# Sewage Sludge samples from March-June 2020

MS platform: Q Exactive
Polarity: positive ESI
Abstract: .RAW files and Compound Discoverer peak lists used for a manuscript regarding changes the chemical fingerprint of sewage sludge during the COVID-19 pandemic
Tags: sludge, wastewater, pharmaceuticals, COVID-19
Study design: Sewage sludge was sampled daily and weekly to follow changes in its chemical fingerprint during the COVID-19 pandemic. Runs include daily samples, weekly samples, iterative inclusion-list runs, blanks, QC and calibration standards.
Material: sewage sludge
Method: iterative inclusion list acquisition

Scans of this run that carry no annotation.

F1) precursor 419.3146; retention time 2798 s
{55.966, 5}
{57.071, 81}
{71.086, 100}
{85.102, 53}
{92.011, 8}
{149.023, 99}
{170.085, 5}
{235.277, 6}
{376.452, 6}
{399.133, 5}

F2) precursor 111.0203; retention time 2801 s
{57.936, 2}
{78.995, 3}
{87.005, 3}
{88.005, 57}
{97.010, 100}
{106.015, 16}
{111.021, 4}

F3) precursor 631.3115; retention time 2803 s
{65.075, 3}
{83.011, 9}
{92.012, 5}
{109.077, 4}
{151.109, 4}
{165.089, 5}
{179.104, 8}
{194.127, 11}
{209.115, 4}
{225.091, 22}
{285.111, 4}
{538.541, 4}
{631.312, 100}

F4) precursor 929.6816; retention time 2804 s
{74.085, 3}
{92.012, 11}
{131.855, 3}
{170.087, 3}
{170.157, 6}
{181.017, 4}
{309.884, 3}
{329.172, 4}
{356.095, 3}
{469.328, 96}
{483.278, 5}
{483.344, 100}
{496.277, 3}
{680.671, 5}

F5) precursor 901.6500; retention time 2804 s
{92.012, 16}
{147.896, 7}
{170.162, 7}
{187.976, 7}
{220.108, 6}
{387.179, 7}
{455.313, 85}
{469.329, 100}
{483.342, 8}
{484.407, 7}
{594.529, 8}
{680.119, 8}
{760.075, 7}

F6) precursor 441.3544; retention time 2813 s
{92.012, 14}
{170.093, 5}
{170.161, 6}
{264.728, 5}
{441.354, 100}

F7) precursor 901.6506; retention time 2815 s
{63.956, 3}
{92.012, 11}
{206.168, 4}
{233.061, 5}
{329.172, 5}
{455.312, 85}
{460.995, 5}
{469.328, 100}
{680.639, 5}

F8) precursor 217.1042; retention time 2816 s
{92.014, 12}
{170.098, 7}
{170.159, 6}
{217.104, 100}

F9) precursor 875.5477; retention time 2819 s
{89.126, 4}
{139.943, 4}
{142.842, 5}
{170.154, 7}
{201.989, 5}
{245.773, 4}
{317.085, 20}
{336.831, 5}
{429.210, 100}
{469.327, 41}
{540.680, 5}
{680.605, 7}
{741.064, 5}
{797.316, 5}

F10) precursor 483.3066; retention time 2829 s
{86.970, 27}
{170.094, 35}
{172.059, 26}
{261.200, 31}
{264.842, 30}
{329.172, 100}

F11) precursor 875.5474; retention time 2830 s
{204.959, 3}
{317.084, 19}
{429.209, 100}
{469.328, 49}
{680.638, 2}

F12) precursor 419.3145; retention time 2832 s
{57.071, 66}
{71.086, 97}
{74.982, 5}
{85.102, 54}
{98.018, 6}
{131.023, 6}
{131.904, 6}
{143.842, 6}
{149.023, 100}
{167.034, 6}
{170.094, 9}
{236.210, 6}

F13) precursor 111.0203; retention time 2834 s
{78.995, 5}
{78.999, 3}
{87.004, 3}
{88.005, 50}
{97.010, 100}
{106.015, 17}
{111.021, 5}

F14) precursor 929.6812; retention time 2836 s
{137.935, 3}
{142.120, 4}
{170.156, 5}
{329.172, 10}
{408.664, 4}
{455.310, 7}
{469.264, 5}
{469.328, 85}
{483.344, 100}
{497.357, 8}
{630.160, 5}
{689.830, 4}
{710.903, 4}
{921.122, 4}

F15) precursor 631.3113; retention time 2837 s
{52.057, 6}
{83.011, 12}
{89.886, 7}
{92.011, 12}
{92.016, 7}
{116.013, 8}
{170.099, 8}
{194.127, 16}
{225.092, 25}
{239.186, 8}
{275.769, 8}
{384.914, 8}
{409.412, 10}
{465.982, 7}
{563.948, 8}
{631.311, 100}

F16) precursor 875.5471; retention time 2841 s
{72.089, 2}
{92.011, 4}
{101.132, 2}
{170.159, 3}
{172.818, 3}
{225.008, 3}
{316.093, 3}
{317.084, 18}
{429.209, 100}
{450.409, 3}
{469.328, 46}
{470.334, 3}
{552.160, 3}

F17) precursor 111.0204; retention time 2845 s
{57.936, 3}
{78.995, 3}
{79.000, 3}
{87.005, 3}
{88.005, 57}
{97.010, 100}
{106.015, 17}
{111.021, 3}

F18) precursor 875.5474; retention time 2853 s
{65.007, 3}
{65.982, 3}
{317.085, 15}
{350.084, 4}
{429.209, 100}
{469.328, 44}
{514.272, 4}

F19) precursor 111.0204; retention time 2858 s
{78.995, 4}
{87.004, 3}
{88.005, 60}
{97.010, 100}
{106.015, 15}
{111.021, 4}

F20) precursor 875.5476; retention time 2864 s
{70.039, 5}
{156.025, 6}
{317.084, 17}
{429.209, 100}
{469.327, 39}
{644.102, 6}
{711.406, 7}
{823.287, 7}

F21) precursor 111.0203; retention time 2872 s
{78.995, 3}
{79.000, 4}
{87.005, 3}
{88.005, 63}
{92.012, 4}
{97.010, 100}
{106.015, 18}
{111.021, 6}

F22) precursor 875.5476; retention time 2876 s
{92.013, 7}
{170.093, 7}
{200.195, 5}
{311.879, 6}
{317.084, 16}
{359.373, 6}
{423.651, 6}
{429.209, 100}
{430.913, 7}
{469.325, 40}
{577.222, 7}
{680.653, 11}

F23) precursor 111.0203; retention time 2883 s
{78.995, 5}
{79.000, 3}
{87.004, 2}
{88.005, 60}
{97.010, 100}
{106.015, 22}
{111.021, 4}

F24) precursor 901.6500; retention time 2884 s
{66.018, 4}
{72.951, 4}
{80.048, 3}
{92.012, 10}
{114.915, 4}
{170.162, 5}
{170.825, 5}
{275.214, 5}
{373.789, 5}
{379.310, 4}
{455.312, 100}
{469.328, 94}
{483.344, 5}
{680.108, 5}
{716.359, 5}

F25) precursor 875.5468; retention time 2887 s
{67.925, 5}
{92.011, 10}
{170.094, 7}
{313.358, 6}
{317.084, 19}
{366.996, 6}
{400.003, 6}
{429.209, 100}
{469.328, 49}

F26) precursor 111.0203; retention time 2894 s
{78.995, 4}
{78.999, 4}
{87.004, 2}
{88.005, 61}
{92.010, 4}
{92.015, 3}
{97.010, 100}
{106.015, 19}
{111.020, 6}

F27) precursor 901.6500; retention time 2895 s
{63.911, 4}
{71.062, 4}
{78.898, 4}
{92.013, 12}
{130.091, 4}
{329.171, 6}
{455.312, 96}
{469.327, 100}
{493.285, 6}
{508.778, 6}
{614.470, 5}
{680.640, 7}

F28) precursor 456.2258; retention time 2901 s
{57.071, 30}
{71.086, 32}
{85.015, 5}
{92.010, 7}
{105.001, 8}
{138.934, 73}
{168.944, 100}
{194.095, 6}
{203.874, 6}
{214.950, 97}
{254.926, 5}
{279.772, 5}
{305.984, 6}
{327.074, 8}

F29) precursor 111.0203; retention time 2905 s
{78.995, 2}
{88.005, 55}
{92.011, 3}
{97.010, 100}
{106.015, 20}
{111.021, 5}

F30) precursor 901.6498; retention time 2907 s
{65.904, 4}
{71.051, 5}
{92.009, 7}
{92.014, 5}
{260.307, 5}
{329.169, 11}
{398.680, 5}
{455.312, 100}
{469.328, 98}
{483.338, 5}
{551.833, 6}
{652.339, 5}
{844.872, 6}
{884.070, 6}

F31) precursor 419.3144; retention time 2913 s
{57.071, 77}
{71.086, 100}
{85.102, 43}
{92.012, 6}
{149.023, 97}
{298.099, 6}

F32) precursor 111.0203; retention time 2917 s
{78.995, 5}
{78.999, 3}
{87.005, 3}
{88.005, 52}
{92.011, 4}
{97.010, 100}
{106.015, 16}
{111.021, 4}

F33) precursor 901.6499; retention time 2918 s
{83.966, 4}
{92.012, 11}
{102.880, 4}
{106.861, 4}
{164.116, 5}
{305.164, 5}
{329.171, 6}
{331.404, 5}
{361.853, 5}
{441.298, 6}
{446.416, 5}
{455.313, 85}
{459.054, 5}
{469.327, 100}
{680.638, 6}
{709.104, 6}
{867.282, 5}

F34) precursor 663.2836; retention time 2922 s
{74.032, 6}
{78.033, 6}
{92.011, 10}
{170.097, 9}
{194.127, 9}
{225.092, 25}
{461.181, 13}
{494.675, 8}
{579.890, 8}
{663.282, 100}

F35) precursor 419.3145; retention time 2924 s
{55.086, 6}
{57.071, 47}
{71.086, 91}
{85.102, 60}
{149.023, 100}
{312.724, 7}
{381.229, 8}

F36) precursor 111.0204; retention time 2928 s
{57.936, 2}
{78.995, 3}
{88.005, 41}
{97.010, 100}
{106.015, 17}
{111.021, 5}

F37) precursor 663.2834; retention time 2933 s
{64.004, 5}
{69.985, 4}
{83.011, 5}
{92.013, 9}
{103.921, 4}
{114.982, 10}
{131.087, 6}
{170.166, 5}
{179.219, 5}
{194.127, 9}
{205.000, 5}
{225.091, 25}
{251.092, 5}
{349.057, 6}
{461.181, 13}
{551.156, 7}
{566.969, 6}
{663.284, 100}

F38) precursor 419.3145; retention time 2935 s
{57.071, 53}
{71.086, 100}
{85.102, 40}
{92.015, 9}
{93.919, 6}
{149.023, 79}
{209.102, 6}
{238.084, 7}

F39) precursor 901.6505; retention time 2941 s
{63.976, 5}
{151.848, 6}
{170.160, 7}
{329.172, 9}
{395.236, 8}
{427.281, 7}
{455.312, 99}
{469.327, 100}
{497.361, 14}
{624.014, 6}
{797.992, 7}

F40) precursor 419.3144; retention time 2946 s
{57.071, 60}
{71.086, 100}
{85.102, 40}
{92.014, 8}
{149.023, 100}
{170.099, 9}
{170.159, 9}
{194.238, 7}
{241.840, 8}
